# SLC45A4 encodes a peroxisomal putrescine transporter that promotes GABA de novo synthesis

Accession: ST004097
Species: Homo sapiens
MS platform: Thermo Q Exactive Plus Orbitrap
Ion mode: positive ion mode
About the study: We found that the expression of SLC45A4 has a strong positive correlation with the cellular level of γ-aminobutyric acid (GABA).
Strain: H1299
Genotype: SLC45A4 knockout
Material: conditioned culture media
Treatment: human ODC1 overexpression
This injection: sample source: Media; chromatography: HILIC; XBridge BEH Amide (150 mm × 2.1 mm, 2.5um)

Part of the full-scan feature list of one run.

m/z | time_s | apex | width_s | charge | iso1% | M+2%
392.265 | 636 | 5.0e4 | 33 | - | - | -
309.218 | 636 | 4.5e4 | 46 | - | - | -
133.097 | 637 | 8.0e4 | 71 | - | - | -
156.949 | 637 | 6.7e4 | 88 | - | - | -
278.212 | 641 | 4.4e4 | 9 | - | - | -
207.159 | 641 | 5.8e4 | 521 | - | - | -
227.176 | 641 | 4.5e4 | 7 | - | - | -
159.113 | 642 | 4.6e4 | 72 | - | - | -
132.077 | 642 | 4.5e4 | 6 | - | - | -
117.066 | 643 | 4.7e4 | 47 | - | - | -
119.086 | 644 | 5.6e4 | 202 | - | - | -
188.092 | 644 | 4.7e4 | 54 | - | - | -
401.208 | 645 | 1.6e5 | 183 | - | - | -
196.155 | 645 | 5.0e4 | 190 | - | - | -
225.103 | 645 | 2.5e5 | 26 | - | - | -
182.146 | 645 | 5.5e4 | 20 | - | - | -
584.357 | 645 | 5.0e4 | 24 | - | - | -
213.160 | 645 | 4.6e4 | 57 | - | - | -
361.271 | 646 | 7.4e4 | 15 | - | - | -
301.089 | 646 | 5.2e4 | 14 | - | - | -
267.144 | 646 | 4.5e4 | 49 | - | - | -
151.197 | 646 | 1.6e5 | 35 | - | - | -
200.201 | 646 | 4.4e4 | 18 | - | - | -
197.101 | 647 | 1.2e5 | 28 | - | - | -
420.280 | 647 | 9.7e4 | 165 | - | - | -
259.116 | 647 | 5.9e4 | 69 | - | - | -
153.206 | 647 | 4.9e4 | 7 | - | - | -
133.099 | 647 | 1.4e5 | 5 | - | - | -
343.039 | 647 | 8.1e4 | 23 | - | - | -
399.178 | 647 | 7.4e4 | 48 | - | - | -
202.118 | 647 | 6.0e4 | 21 | - | - | -
481.318 | 647 | 5.5e4 | 33 | - | - | -
564.360 | 647 | 5.0e4 | 44 | - | - | -
147.169 | 648 | 1.9e5 | 39 | - | - | -
303.047 | 648 | 1.8e5 | 19 | - | - | -
183.144 | 648 | 1.4e5 | 24 | - | - | -
164.113 | 648 | 1.1e5 | 24 | - | - | -
241.148 | 648 | 4.9e4 | 35 | - | - | -
176.123 | 648 | 2.5e5 | 25 | - | - | -
150.179 | 648 | 1.5e5 | 35 | - | - | -
219.110 | 648 | 1.3e5 | 49 | - | - | -
250.025 | 648 | 4.8e4 | 4 | - | - | -
197.128 | 649 | 4.5e4 | 2 | - | - | -
650.396 | 651 | 5.0e4 | 6 | - | - | -
150.113 | 651 | 4.4e4 | 5 | - | - | -
150.125 | 651 | 1.6e5 | 31 | - | - | -
335.182 | 651 | 6.7e4 | 187 | - | - | -
383.253 | 651 | 5.2e4 | 7 | - | - | -
724.470 | 651 | 4.4e4 | 4 | - | - | -
134.111 | 652 | 2.5e5 | 30 | - | - | -
153.125 | 652 | 1.8e5 | 30 | - | - | -
219.095 | 652 | 6.9e4 | 27 | - | - | -
112.087 | 652 | 1.0e5 | 34 | - | - | -
131.101 | 652 | 5.7e4 | 22 | - | - | -
133.112 | 652 | 5.4e4 | 18 | - | - | -
139.087 | 652 | 4.5e4 | 41 | - | - | -
133.099 | 653 | 1.7e5 | 10 | - | - | -
129.139 | 653 | 1.4e5 | 39 | - | - | -
179.124 | 653 | 2.0e5 | 33 | - | - | -
131.112 | 653 | 1.0e5 | 27 | - | - | -
181.061 | 653 | 9.4e4 | 16 | - | - | -
176.117 | 653 | 6.4e4 | 22 | - | - | -
293.117 | 653 | 5.4e4 | 19 | - | - | -
157.084 | 654 | 4.5e4 | 56 | - | - | -
136.112 | 654 | 9.9e4 | 30 | - | - | -
89.090 | 654 | 5.9e4 | 42 | - | - | -
180.108 | 654 | 1.2e5 | 30 | - | - | -
120.096 | 655 | 4.5e4 | 16 | - | - | -
114.067 | 655 | 4.8e4 | 69 | - | - | -
438.380 | 656 | 4.6e4 | 26 | - | - | -
323.080 | 656 | 4.4e4 | 11 | - | - | -
301.098 | 656 | 8.6e4 | 29 | - | - | -
129.114 | 656 | 7.6e4 | 27 | - | - | -
160.097 | 656 | 4.6e4 | 4 | - | - | -
628.383 | 656 | 4.5e4 | 7 | - | - | -
252.189 | 656 | 5.7e4 | 532 | - | - | -
177.108 | 656 | 5.6e4 | 27 | - | - | -
157.170 | 656 | 4.8e4 | 82 | - | - | -
181.064 | 657 | 6.3e4 | 6 | - | - | -
181.217 | 657 | 7.1e4 | 15 | - | - | -
177.039 | 658 | 5.2e4 | 45 | - | - | -
222.149 | 658 | 4.5e4 | 20 | - | - | -
146.093 | 658 | 8.3e4 | 39 | - | - | -
261.131 | 660 | 4.5e4 | 3 | - | - | -
85.040 | 660 | 4.6e4 | 12 | - | - | -
181.062 | 662 | 5.9e4 | 12 | - | - | -
205.143 | 662 | 4.5e4 | 18 | - | - | -
338.108 | 662 | 5.2e4 | 104 | - | - | -
186.953 | 662 | 4.5e4 | 13 | - | - | -
159.113 | 663 | 5.3e4 | 74 | - | - | -
210.113 | 663 | 4.9e4 | 14 | - | - | -
205.033 | 664 | 4.7e4 | 71 | - | - | -
394.353 | 665 | 4.7e4 | 3 | - | - | -
287.100 | 666 | 4.4e4 | 7 | - | - | -
309.218 | 667 | 4.7e4 | 49 | - | - | -
198.113 | 667 | 4.6e4 | 6 | - | - | -
256.155 | 667 | 4.6e4 | 8 | - | - | -
302.197 | 667 | 4.6e4 | 3 | - | - | -
250.025 | 667 | 4.4e4 | 31 | - | - | -
404.250 | 669 | 4.9e4 | 57 | - | - | -
264.145 | 669 | 4.4e4 | 8 | - | - | -
157.975 | 669 | 4.4e4 | 40 | - | - | -
584.357 | 670 | 4.9e4 | 7 | - | - | -
120.104 | 671 | 7.2e4 | 24 | - | - | -
177.039 | 671 | 4.6e4 | 14 | - | - | -
138.129 | 675 | 1.7e5 | 35 | - | - | -
121.102 | 675 | 7.0e4 | 38 | - | - | -
140.138 | 676 | 8.4e4 | 30 | - | - | -
76.104 | 676 | 6.0e4 | 41 | - | - | -
650.396 | 676 | 5.3e4 | 16 | - | - | -
121.125 | 677 | 1.6e5 | 37 | - | - | -
278.212 | 678 | 5.1e4 | 59 | - | - | -
140.141 | 680 | 6.8e4 | 38 | - | - | -
150.113 | 680 | 4.4e4 | 64 | - | - | -
256.155 | 684 | 4.4e4 | 49 | - | - | -
259.105 | 684 | 4.7e4 | 79 | - | - | -
123.085 | 686 | 4.5e4 | 9 | - | - | -
302.197 | 688 | 4.4e4 | 37 | - | - | -
75.101 | 690 | 4.4e4 | 10 | - | - | -
91.114 | 690 | 4.9e4 | 27 | - | - | -
584.357 | 690 | 4.9e4 | 8 | - | - | -
392.265 | 692 | 4.5e4 | 5 | - | - | -
148.116 | 694 | 7.8e4 | 25 | - | - | -
197.128 | 694 | 4.5e4 | 18 | - | - | -
191.077 | 697 | 4.7e4 | 21 | - | - | -
169.095 | 697 | 4.5e4 | 19 | - | - | -
438.380 | 698 | 4.5e4 | 25 | - | - | -
84.081 | 698 | 2.5e5 | 55 | - | - | -
584.357 | 698 | 4.9e4 | 15 | - | - | -
253.045 | 700 | 5.4e4 | 189 | - | - | -
224.150 | 700 | 4.4e4 | 66 | - | - | -
102.092 | 702 | 2.1e5 | 130 | - | - | -
99.092 | 703 | 7.1e4 | 44 | - | - | -
153.103 | 707 | 5.2e4 | 111 | - | - | -
151.087 | 714 | 4.4e4 | 36 | - | - | -
584.357 | 715 | 4.7e4 | 11 | - | - | -
179.118 | 716 | 4.5e4 | 62 | - | - | -
287.100 | 721 | 4.8e4 | 74 | - | - | -
337.900 | 724 | 7.2e4 | 42 | - | - | -
392.265 | 724 | 4.5e4 | 19 | - | - | -
230.917 | 726 | 4.4e4 | 11 | - | - | -
207.018 | 729 | 8.5e4 | 69 | - | - | -
197.968 | 733 | 5.8e4 | 116 | - | - | -
215.126 | 737 | 8.2e4 | 199 | - | - | -
628.384 | 739 | 5.4e4 | 31 | - | - | -
650.397 | 747 | 4.7e4 | 25 | - | - | -
198.186 | 747 | 4.4e4 | 79 | - | - | -
584.357 | 751 | 5.2e4 | 36 | - | - | -
222.149 | 751 | 4.4e4 | 75 | - | - | -
173.079 | 751 | 2.0e5 | 201 | - | - | -
540.331 | 752 | 5.1e4 | 18 | - | - | -
205.033 | 752 | 4.4e4 | 24 | - | - | -
172.058 | 752 | 6.8e4 | 348 | - | - | -
496.304 | 753 | 4.6e4 | 4 | - | - | -
564.360 | 753 | 5.1e4 | 120 | - | - | -
322.213 | 754 | 4.6e4 | 15 | - | - | -
284.186 | 755 | 4.4e4 | 6 | - | - | -
182.032 | 756 | 4.8e4 | 37 | - | - | -
429.276 | 756 | 6.0e4 | 17 | - | - | -
282.866 | 757 | 5.2e4 | 22 | - | - | -
197.128 | 758 | 4.5e4 | 25 | - | - | -
446.260 | 758 | 4.8e4 | 37 | - | - | -
224.150 | 758 | 4.6e4 | 30 | - | - | -
208.118 | 758 | 4.5e4 | 10 | - | - | -
231.084 | 758 | 9.1e4 | 199 | - | - | -
157.975 | 758 | 4.9e4 | 76 | - | - | -
309.218 | 759 | 4.8e4 | 61 | - | - | -
143.082 | 759 | 4.6e4 | 30 | - | - | -
105.043 | 761 | 6.6e4 | 366 | - | - | -
540.331 | 761 | 4.4e4 | 3 | - | - | -
248.170 | 763 | 4.5e4 | 54 | - | - | -
134.118 | 764 | 5.1e4 | 128 | - | - | -
185.165 | 764 | 4.8e4 | 112 | - | - | -
119.086 | 764 | 4.8e4 | 14 | - | - | -
451.289 | 765 | 4.9e4 | 15 | - | - | -
112.113 | 765 | 1.1e5 | 40 | - | - | -
150.179 | 766 | 2.2e5 | 35 | - | - | -
371.252 | 766 | 5.0e4 | 24 | - | - | -
183.975 | 766 | 4.5e4 | 8 | - | - | -
111.067 | 766 | 6.2e4 | 485 | - | - | -
157.084 | 766 | 4.4e4 | 34 | - | - | -
233.100 | 767 | 9.2e4 | 191 | - | - | -
186.996 | 767 | 5.9e4 | 63 | - | - | -
177.039 | 767 | 5.3e4 | 103 | - | - | -
724.470 | 767 | 4.5e4 | 30 | - | - | -
503.331 | 767 | 5.3e4 | 28 | - | - | -
147.163 | 770 | 4.8e4 | 21 | - | - | -
222.005 | 771 | 1.1e5 | 48 | - | - | -
261.131 | 771 | 5.3e4 | 27 | - | - | -
206.078 | 771 | 4.8e4 | 33 | - | - | -
650.396 | 771 | 4.6e4 | 6 | - | - | -
119.086 | 772 | 4.8e4 | 5 | - | - | -
143.118 | 772 | 7.5e4 | 402 | - | - | -
87.067 | 772 | 5.9e4 | 185 | - | - | -
151.197 | 773 | 2.3e5 | 35 | - | - | -
262.982 | 773 | 6.3e4 | 49 | - | - | -
115.123 | 773 | 5.5e4 | 209 | - | - | -
280.955 | 773 | 6.6e4 | 65 | - | - | -
129.139 | 773 | 1.9e5 | 35 | - | - | -
75.101 | 773 | 4.8e4 | 48 | - | - | -
